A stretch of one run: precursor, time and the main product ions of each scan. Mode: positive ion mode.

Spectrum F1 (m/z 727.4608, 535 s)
strong (>30%): 727.461
weak (<5%): 184.073 200.105 222.139 375.194 479.235 639.283 641.349 678.282 723.512

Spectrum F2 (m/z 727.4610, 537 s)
strong (>30%): 727.460
weak (<5%): 184.072 287.149 375.204 641.351 642.350 723.513 724.521 725.364 725.518

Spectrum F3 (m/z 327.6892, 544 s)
strong (>30%): 167.046 184.074 327.687
medium (5-30%): 86.098 104.110 136.932 282.166 299.673 300.178 311.185

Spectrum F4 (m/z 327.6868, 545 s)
strong (>30%): 299.675 327.686
medium (5-30%): 104.105 149.012 158.039 184.074 240.099 291.170 296.069 300.185

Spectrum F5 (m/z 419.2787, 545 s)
strong (>30%): 419.278
medium (5-30%): 184.075 296.242 314.252 399.269
weak (<5%): 227.893 270.233 333.168 391.245 417.213

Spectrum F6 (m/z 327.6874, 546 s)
strong (>30%): 291.173 299.679 327.688
medium (5-30%): 167.043 184.075 198.967 240.102 282.156 300.174 300.675

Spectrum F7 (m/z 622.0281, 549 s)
strong (>30%): 622.031
medium (5-30%): 184.075 243.940 283.022 287.952 331.953 540.003 558.025 619.366 620.395

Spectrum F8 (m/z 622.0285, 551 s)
strong (>30%): 622.027
medium (5-30%): 184.073 331.959 393.971 540.000 619.363
weak (<5%): 155.013 477.991 554.268 619.295

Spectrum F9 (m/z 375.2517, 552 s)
strong (>30%): 375.252
medium (5-30%): 105.036 184.080 199.136 240.094 241.041 274.108 285.142 298.139 328.202

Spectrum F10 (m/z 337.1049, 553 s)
strong (>30%): 337.105
medium (5-30%): 144.026 166.174 179.906 205.049 227.133 230.113 236.104 246.226 263.005

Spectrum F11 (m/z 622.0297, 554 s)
strong (>30%): 184.074 622.031
medium (5-30%): 125.001 185.079 393.966 540.001 620.350
weak (<5%): 266.995 558.010 619.422

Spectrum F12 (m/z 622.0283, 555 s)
strong (>30%): 184.075 622.028
medium (5-30%): 185.077 246.920
weak (<5%): 245.937 270.320 289.947 393.970 479.340 619.353

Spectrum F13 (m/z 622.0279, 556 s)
strong (>30%): 184.073 622.030
medium (5-30%): 86.096 269.933 289.947 393.977 413.970 455.985 540.009
weak (<5%): 341.311

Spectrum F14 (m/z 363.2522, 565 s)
strong (>30%): 363.251
medium (5-30%): 97.101 136.920 184.072 223.057 241.071 294.148 316.951 343.248 361.203

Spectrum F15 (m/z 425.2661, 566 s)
strong (>30%): 425.268
medium (5-30%): 85.029 187.043 313.279 377.221
weak (<5%): 223.945 286.682 388.233 401.208 407.196

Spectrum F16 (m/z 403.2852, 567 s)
strong (>30%): 403.283
medium (5-30%): 119.083 171.117 175.154 189.169 213.163 311.240 329.243 385.352 401.306

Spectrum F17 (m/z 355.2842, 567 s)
strong (>30%): 355.284
medium (5-30%): 77.002 79.054 85.103 184.075 257.019 311.166 313.312 315.961 353.193

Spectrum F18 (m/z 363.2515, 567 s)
strong (>30%): 363.249
medium (5-30%): 125.000 135.014 138.038 200.042 227.153 237.947 322.274 335.002 361.182

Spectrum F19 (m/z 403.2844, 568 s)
strong (>30%): 117.071 385.275 403.286
medium (5-30%): 141.068 151.116 184.071 311.206 311.232 319.191 401.253

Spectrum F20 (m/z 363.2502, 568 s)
strong (>30%): 363.251
medium (5-30%): 142.021 195.120 210.082 241.977 248.110 259.121 327.033 343.252 360.251

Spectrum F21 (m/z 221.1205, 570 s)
strong (>30%): 221.120
medium (5-30%): 79.053 117.073 133.079 139.006 146.066 183.038 184.092 212.117 212.987

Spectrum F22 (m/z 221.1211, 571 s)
strong (>30%): 221.123
medium (5-30%): 79.052 129.068 131.001 148.999 167.024 173.041 175.144 187.095 189.062

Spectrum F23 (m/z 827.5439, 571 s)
strong (>30%): 184.075 425.267
medium (5-30%): 422.265 426.270
weak (<5%): 427.269 623.885

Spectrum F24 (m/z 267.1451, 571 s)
strong (>30%): 221.120
medium (5-30%): 77.035 118.038 149.011 177.010 213.830 222.123 230.119 241.177 259.117

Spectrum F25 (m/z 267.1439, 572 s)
strong (>30%): 130.999 149.013 221.119
medium (5-30%): 112.028 129.066 164.080 167.022 184.106 212.103 223.857

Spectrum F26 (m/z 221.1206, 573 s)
strong (>30%): 221.120
medium (5-30%): 79.058 131.001 149.014 150.019 168.064 169.098 195.004 205.006 214.171

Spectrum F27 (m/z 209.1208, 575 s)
strong (>30%): 149.013 209.122
medium (5-30%): 81.069 101.067 119.089 125.987 131.001 143.996 167.024 172.107

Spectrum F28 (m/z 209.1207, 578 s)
strong (>30%): 112.991 167.024 209.121
medium (5-30%): 81.072 84.960 119.084 131.003 149.015 173.142 181.110

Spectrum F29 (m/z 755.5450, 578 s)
strong (>30%): 377.267 401.267
medium (5-30%): 184.072 402.269
weak (<5%): 378.265 398.254 403.273 755.534

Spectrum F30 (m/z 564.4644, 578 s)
strong (>30%): 564.465
medium (5-30%): 270.280 271.284 321.204 337.211 374.258 386.258 386.760
weak (<5%): 119.089 184.074

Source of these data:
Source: Mus musculus
Mass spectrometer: Bruker impact HD (Q-TOF)
Preparation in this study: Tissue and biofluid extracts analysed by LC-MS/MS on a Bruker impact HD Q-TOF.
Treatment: saline (vehicle control)
Time: embryonic day 17.5
Material: fetal liver
Study: Maternal and fetal metabolites during MIA (mouse) E17.5
Tags: Microbiome, pregnancy, fetomaternal
